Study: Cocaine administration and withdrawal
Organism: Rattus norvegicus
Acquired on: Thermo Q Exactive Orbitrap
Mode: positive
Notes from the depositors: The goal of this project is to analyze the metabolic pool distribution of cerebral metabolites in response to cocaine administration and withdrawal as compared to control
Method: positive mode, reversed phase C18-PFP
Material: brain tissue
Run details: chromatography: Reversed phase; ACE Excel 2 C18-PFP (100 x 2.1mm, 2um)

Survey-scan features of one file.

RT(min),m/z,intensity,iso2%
3.01,585.8,3.1e4,-
3.01,792.3,2.4e4,-
3.01,229.1,2.4e4,-
3.01,631.6,2.3e4,-
3.02,905.1,8.7e4,15
3.02,673.5,6.5e4,-
3.02,225.2,3.6e4,-
3.02,462.2,3.4e4,-
3.02,127.2,3.4e4,-
3.02,897.5,3.4e4,-
3.02,756.3,3.1e4,-
3.02,800.5,3.1e4,-
3.02,349.2,3.1e4,-
3.02,837.5,2.9e4,-
3.02,812.4,2.8e4,-
3.02,637.2,2.5e4,-
3.02,622.6,2.2e4,-
3.02,211.2,7.1e4,-
3.02,592.3,5.1e4,-
3.02,358.2,5.0e4,-
3.02,769.9,3.8e4,-
3.02,780.2,3.6e4,-
3.02,806.7,2.9e4,-
3.02,704.3,2.6e4,-
3.03,322.2,3.5e4,-
3.03,781.0,3.5e4,-
3.03,760.1,3.2e4,-
3.03,744.6,3.0e4,-
3.03,278.2,2.8e4,-
3.03,123.1,2.7e4,-
3.03,756.0,2.5e4,-
3.03,719.8,2.3e4,-
3.03,739.3,2.3e4,-
3.03,817.9,2.2e4,-
3.04,777.9,6.5e4,-
3.04,760.9,4.9e4,-
3.04,615.1,3.5e4,-
3.04,986.2,3.0e4,-
3.04,769.0,2.9e4,-
3.04,621.7,2.3e4,-
